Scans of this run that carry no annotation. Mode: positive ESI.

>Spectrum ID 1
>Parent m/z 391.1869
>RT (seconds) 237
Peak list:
81.076:54
86.102:163
95.093:59
107.090:55
109.071:76
109.108:74
110.080:89
116.079:57
120.083:145
121.107:66
130.069:425
132.087:273
133.085:88
133.106:90
142.070:62
144.084:228
145.104:57
147.122:92
159.095:999
160.098:125
170.065:163
174.095:63
180.108:70
188.073:88
215.086:69
217.104:90
241.157:64
245.097:159

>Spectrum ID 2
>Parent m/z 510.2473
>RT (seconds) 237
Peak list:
86.101:467
110.076:350
120.085:958
121.104:198
130.089:243
136.080:643
143.084:362
147.120:207
156.080:296
159.098:223
173.131:202
180.106:240
188.039:386
215.133:364
229.160:431
235.148:187
260.062:532
273.172:436
277.152:227
318.098:226
331.213:582
357.183:196
357.230:999
358.231:315
376.146:213
434.191:361
508.241:307
508.305:220

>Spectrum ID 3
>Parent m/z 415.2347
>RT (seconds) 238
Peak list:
72.087:129
107.054:331
137.064:794
138.067:79
149.064:120
159.096:44
179.074:124
220.137:999
221.140:147
237.163:524
238.166:73
250.147:799
251.151:152
267.174:498
268.177:81

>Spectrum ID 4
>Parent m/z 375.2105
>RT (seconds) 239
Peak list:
110.076:43
135.120:59
245.139:48
303.181:999
304.184:147

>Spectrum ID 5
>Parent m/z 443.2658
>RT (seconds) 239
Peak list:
86.101:57
107.054:163
120.085:82
130.127:236
136.080:77
173.133:58
206.121:999
207.125:127
277.195:76
278.177:193
279.183:61
295.204:316
296.207:70

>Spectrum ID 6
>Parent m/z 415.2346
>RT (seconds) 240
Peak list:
72.086:188
86.102:83
107.054:436
120.086:50
137.064:875
138.068:76
143.122:62
149.064:143
159.096:72
179.074:107
220.137:999
221.140:160
237.163:555
238.166:82
250.147:780
251.151:124
267.173:465
268.176:78
413.254:56

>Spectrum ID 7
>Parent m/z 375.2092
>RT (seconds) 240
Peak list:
86.102:42
110.076:54
120.086:56
135.121:136
195.142:69
210.130:44
303.181:999
304.185:114

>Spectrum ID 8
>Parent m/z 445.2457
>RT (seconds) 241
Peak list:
72.087:64
137.064:713
138.068:66
179.074:134
250.147:999
251.150:170
267.173:685
268.177:118

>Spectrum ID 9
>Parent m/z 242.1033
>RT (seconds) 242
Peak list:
94.046:59
122.041:186
137.064:999
138.067:80
150.071:56
160.996:153
174.048:60
179.005:330
187.079:56
197.016:382
205.090:59
210.024:50
211.032:49
211.080:68
215.026:296
216.031:43
228.034:43
229.089:116

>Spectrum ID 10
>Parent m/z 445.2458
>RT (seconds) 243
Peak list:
72.087:78
137.064:794
138.067:78
179.074:144
250.147:999
251.150:176
267.173:660
268.177:116

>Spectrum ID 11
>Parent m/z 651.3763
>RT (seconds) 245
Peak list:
116.075:143
212.132:170
229.158:301
233.168:149
261.163:203
264.126:645
282.136:401
311.178:508
339.173:385
341.188:660
342.191:129
351.173:116
359.199:999
360.201:231
369.183:515
370.187:165
377.209:408
387.194:703
388.198:185
395.221:128
405.204:288
452.256:326
482.267:387
500.277:324
501.281:116
518.287:126
567.319:150
597.329:197

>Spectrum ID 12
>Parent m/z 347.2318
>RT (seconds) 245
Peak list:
145.106:46
157.105:41
159.120:60
228.050:70
273.170:999
274.172:113
311.205:47
329.216:43
345.191:836

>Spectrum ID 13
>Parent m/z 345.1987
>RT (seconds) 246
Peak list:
273.170:999
274.173:131

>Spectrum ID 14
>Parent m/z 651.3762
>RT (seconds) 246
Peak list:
116.076:174
212.132:136
229.157:310
233.169:150
261.163:228
264.126:640
282.136:499
311.179:479
339.173:389
341.189:688
342.193:172
359.199:999
360.202:223
369.183:504
370.186:129
377.210:421
387.194:732
388.199:177
395.220:174
405.204:281
452.255:289
482.266:311
483.271:147
500.277:285
518.288:158
534.221:271
567.320:169
597.329:204

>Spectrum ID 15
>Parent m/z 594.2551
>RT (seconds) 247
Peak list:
126.026:206
199.151:57
208.067:240
227.147:154
229.161:55
253.162:116
317.229:111
335.240:767
336.242:247
352.162:72
353.251:218
354.253:48
378.176:57
460.253:684
461.256:210
462.259:53
478.264:999
479.267:332
480.266:96
496.274:51

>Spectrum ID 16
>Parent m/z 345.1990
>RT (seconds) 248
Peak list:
273.170:999
274.174:119

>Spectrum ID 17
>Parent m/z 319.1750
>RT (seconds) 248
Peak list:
106.070:59
124.080:52
132.084:51
134.064:192
135.071:70
148.080:999
149.084:98
166.090:691
167.094:62
176.075:177
194.085:663
195.087:60
259.148:69

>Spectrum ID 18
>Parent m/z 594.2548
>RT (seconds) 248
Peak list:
126.026:271
159.121:56
199.151:67
208.067:245
209.136:50
213.169:52
225.167:50
227.147:182
227.182:62
229.160:62
253.162:70
317.229:74
319.244:117
335.239:503
336.244:135
337.255:409
338.260:94
352.159:64
353.251:153
354.252:46
378.175:52
460.252:413
461.257:138
462.268:999
463.271:225
478.264:638
479.267:202
480.274:142

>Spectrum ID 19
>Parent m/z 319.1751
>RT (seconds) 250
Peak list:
106.069:62
124.079:44
134.066:182
135.071:110
136.081:76
145.105:42
148.080:999
149.084:133
166.091:740
167.094:49
176.074:95
194.085:541
195.088:81
258.119:52
259.146:53

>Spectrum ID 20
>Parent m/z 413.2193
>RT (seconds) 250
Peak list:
117.037:55
145.032:432
147.047:130
149.062:44
177.058:999
178.061:114
220.135:130
237.161:120

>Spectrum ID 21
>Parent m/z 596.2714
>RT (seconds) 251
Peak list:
126.026:186
159.121:45
199.152:58
208.067:134
209.136:62
213.167:65
227.146:133
227.182:48
319.245:149
320.249:45
337.255:479
338.258:126
462.269:999
463.272:311
464.270:79
480.278:73

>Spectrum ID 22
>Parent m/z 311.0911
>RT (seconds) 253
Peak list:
92.055:218
108.049:358
154.065:90
155.073:80
156.015:417
156.081:999
157.084:53
173.062:76
218.026:78
230.083:44
245.106:118

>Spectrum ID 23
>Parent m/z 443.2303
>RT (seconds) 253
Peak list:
137.064:48
145.033:345
177.058:999
178.062:123
250.146:138
267.174:204

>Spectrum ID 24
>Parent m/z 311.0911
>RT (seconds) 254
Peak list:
92.055:235
108.049:400
141.057:47
154.065:116
155.072:92
156.016:388
156.081:999
157.083:52
173.062:84
218.026:75
245.107:117

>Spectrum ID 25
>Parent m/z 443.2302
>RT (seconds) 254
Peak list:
117.038:43
137.063:48
145.033:368
177.058:999
178.062:111
250.146:126
267.173:185

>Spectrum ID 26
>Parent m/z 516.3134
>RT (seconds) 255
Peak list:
126.026:999
135.121:68
145.105:71
147.121:130
159.121:196
161.137:233
173.136:86
175.115:70
175.152:86
177.131:79
185.136:91
199.152:139
208.067:219
213.167:116
227.146:86
227.183:71
241.162:81
309.261:85
314.145:77
319.244:236
337.255:707
338.259:219
355.266:282
356.269:77
462.269:751
463.271:252
480.279:320
481.281:96

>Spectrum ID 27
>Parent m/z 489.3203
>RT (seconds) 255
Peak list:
70.071:156
86.102:347
87.104:42
116.075:276
120.085:499
159.095:128
166.092:79
170.065:54
187.149:44
188.074:50
199.184:171
205.098:64
227.177:50
229.161:86
233.168:685
234.172:157
255.115:82
256.150:41
261.162:363
262.165:62
263.142:999
264.145:182
289.121:46
302.152:217
345.145:123

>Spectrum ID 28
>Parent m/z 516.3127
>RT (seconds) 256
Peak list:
126.026:999
133.105:66
145.106:79
147.121:131
149.137:58
159.121:212
161.136:227
173.136:96
175.115:59
175.152:90
177.131:72
185.136:80
199.151:130
208.067:208
213.167:122
227.146:68
300.129:71
309.260:72
319.244:225
320.248:57
337.255:641
338.258:192
355.265:239
356.268:67
462.269:619
463.272:195
480.279:225
481.282:77

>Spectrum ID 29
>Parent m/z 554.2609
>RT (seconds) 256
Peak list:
462.271:66
500.216:66
518.227:302
519.230:60
536.236:999
537.240:345
538.236:103
551.297:42

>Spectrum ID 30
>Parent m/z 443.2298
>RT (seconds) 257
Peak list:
145.032:324
149.064:40
177.058:999
178.062:110
265.157:78

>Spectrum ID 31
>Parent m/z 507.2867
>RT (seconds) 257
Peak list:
85.033:98
86.103:51
109.106:84
119.091:120
120.086:68
123.084:78
125.100:56
126.027:365
133.106:65
137.100:117
144.106:171
162.115:57
175.152:219
185.136:168
193.161:63
203.147:232
221.157:428
222.160:97
263.146:61
323.188:68
346.173:94
381.277:161
382.261:999
383.266:235
384.271:74
435.258:367
436.262:115
505.311:72

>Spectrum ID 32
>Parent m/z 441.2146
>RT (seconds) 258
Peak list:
117.038:49
145.033:347
149.064:45
177.058:999
178.062:112
265.158:81

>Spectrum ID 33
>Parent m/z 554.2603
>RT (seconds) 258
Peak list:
126.025:67
229.155:47
337.257:41
426.290:46
462.271:79
479.279:59
494.228:43
500.216:72
518.226:338
519.229:86
536.236:999
537.242:272
538.235:87
551.302:134
552.234:93
552.308:45

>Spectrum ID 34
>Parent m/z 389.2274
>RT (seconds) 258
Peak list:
107.090:43
120.084:50
121.105:41
133.105:41
137.104:42
145.106:44
157.106:42
163.113:46
317.142:43
317.195:999
318.200:128
331.212:94
351.089:47

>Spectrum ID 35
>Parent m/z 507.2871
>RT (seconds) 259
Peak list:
81.075:106
85.034:184
86.102:149
119.089:120
120.085:141
121.106:117
123.084:119
123.120:105
126.026:496
133.105:107
137.101:133
144.107:133
145.105:118
147.120:111
175.152:152
203.148:140
213.164:154
214.165:157
221.156:348
241.163:132
263.138:111
381.170:156
381.277:161
382.262:999
383.262:306
435.257:332
505.238:196
505.315:115

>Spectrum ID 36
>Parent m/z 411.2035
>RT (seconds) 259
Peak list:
117.038:53
145.032:375
146.036:46
147.048:448
148.051:49
149.063:55
177.059:999
178.062:91
235.147:79
265.159:54

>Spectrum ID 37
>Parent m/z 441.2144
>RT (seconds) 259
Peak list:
117.038:41
145.033:291
177.059:999
178.062:110
265.158:77

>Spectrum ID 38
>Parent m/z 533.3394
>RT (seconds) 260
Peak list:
126.026:999
145.106:88
147.120:129
148.008:739
159.121:183
161.136:116
173.136:95
199.152:72
208.066:137
213.167:91
227.146:68
309.261:72
319.243:170
337.255:513
338.259:148
355.265:390
356.271:122
413.272:79
462.270:800
463.271:231
464.270:85
480.279:662
481.283:248
484.252:74
500.220:89
502.263:237
518.224:265
520.269:144

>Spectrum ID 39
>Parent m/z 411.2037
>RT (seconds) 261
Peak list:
117.038:55
119.054:45
145.033:434
147.048:505
148.052:53
149.064:60
177.058:999
178.061:112
235.147:68
265.157:50

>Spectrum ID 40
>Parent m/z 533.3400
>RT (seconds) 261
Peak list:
126.026:999
147.120:113
148.008:702
159.121:190
161.137:219
173.136:82
199.150:73
208.068:160
227.146:72
300.126:81
319.243:188
337.255:585
338.260:158
355.265:324
356.269:132
395.259:83
413.271:75
450.269:76
462.268:780
463.271:196
480.280:839
481.284:209
484.252:86
500.219:87
502.261:165
518.227:220
519.233:82
520.265:212

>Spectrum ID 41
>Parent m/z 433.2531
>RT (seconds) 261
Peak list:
159.095:53
361.222:999
362.223:171

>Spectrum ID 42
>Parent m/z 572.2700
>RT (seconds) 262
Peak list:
104.112:88
120.085:153
126.027:188
159.097:125
184.078:495
187.147:81
202.112:144
215.141:116
335.234:89
337.254:92
355.263:101
462.267:191
516.188:397
517.188:148
518.223:141
534.196:609
535.202:205
536.233:494
537.248:124
552.209:999
552.332:80
553.210:392
554.242:609
554.752:153
555.248:372
556.266:107
569.303:119
570.236:278

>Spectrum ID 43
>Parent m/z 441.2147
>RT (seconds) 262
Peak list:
117.038:45
145.033:332
149.064:40
177.059:999
178.062:121
265.158:85

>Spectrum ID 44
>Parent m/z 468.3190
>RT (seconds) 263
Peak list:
86.102:74
110.075:470
121.105:51
156.081:999
157.084:69
157.138:70
177.056:60
180.106:175
217.137:54
244.168:65
245.132:78
303.174:47
342.161:55
422.303:127
423.304:66
466.289:78

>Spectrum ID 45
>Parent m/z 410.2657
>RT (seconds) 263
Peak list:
85.034:200
117.038:47
123.048:342
145.033:352
147.049:602
148.052:82
149.063:106
163.080:53
177.059:999
178.062:86
218.122:55
221.155:97
235.148:72
249.153:346
250.157:86
265.159:60
267.159:45
351.186:79

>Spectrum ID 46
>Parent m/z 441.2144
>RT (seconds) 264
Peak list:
117.038:49
145.033:344
149.064:44
177.059:999
178.062:119
265.158:76

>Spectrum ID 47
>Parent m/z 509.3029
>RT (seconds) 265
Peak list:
85.034:277
121.106:47
126.026:479
144.105:131
162.115:57
177.167:96
195.179:120
223.171:47
240.200:44
259.193:260
260.198:59
297.210:184
325.202:55
330.175:147
331.182:48
335.240:49
343.213:49
348.185:77
353.253:40
383.289:122
384.277:999
385.280:288
450.220:43

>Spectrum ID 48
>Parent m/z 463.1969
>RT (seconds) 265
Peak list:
86.101:445
107.089:279
110.075:558
120.084:999
126.025:302
131.091:289
133.107:283
140.075:479
145.107:281
147.121:397
156.081:366
159.095:487
159.121:362
173.135:291
187.149:316
199.152:420
213.170:435
217.136:302
251.185:350
255.215:302
269.189:262
271.171:599
271.209:360
337.258:329
343.171:273
385.040:470
420.291:416
461.252:268

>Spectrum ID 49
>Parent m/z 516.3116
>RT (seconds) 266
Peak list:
126.026:999
133.106:68
145.106:67
147.120:71
159.121:154
161.137:147
173.136:97
175.153:66
177.131:67
187.153:62
199.152:113
208.067:133
213.168:75
225.167:61
229.162:66
243.177:79
319.244:123
335.240:119
337.255:368
338.259:101
353.251:205
354.255:64
355.266:220
356.267:61
462.269:346
463.273:119
478.264:153
480.280:165

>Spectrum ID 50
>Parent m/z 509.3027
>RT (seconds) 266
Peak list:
85.033:246
95.091:59
121.104:61
124.081:67
126.026:541
133.105:63
144.107:141
177.168:99
180.106:160
195.179:107
243.181:69
255.173:84
259.195:275
297.209:165
325.187:66
330.176:164
335.237:122
343.165:133
344.175:64
348.186:84
353.249:122
383.293:171
384.276:999
385.282:335
399.123:68
471.286:74
478.269:74
507.307:78

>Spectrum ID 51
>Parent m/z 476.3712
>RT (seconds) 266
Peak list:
85.033:146
95.092:81
107.091:67
109.104:49
121.107:67
126.027:185
135.122:82
144.107:99
145.105:51
147.123:58
159.121:44
161.134:56
173.138:43
175.117:44
187.151:63
227.146:43
229.078:45
261.222:61
279.235:106
319.243:64
337.260:81
343.165:49
351.182:63
369.191:54
405.248:999
406.254:200
462.271:62
474.348:76

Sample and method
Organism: Mus musculus
Mass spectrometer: impact
Treatment: uninfected control
Health: healthy
Extract: 50% methanol
Time: day 0 post-infection
Latitude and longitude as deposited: 32.84 N, 117.26 W
Method: LC-MS C18 positive ESI, maXis Impact
Material: feces
Infection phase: pre
Repository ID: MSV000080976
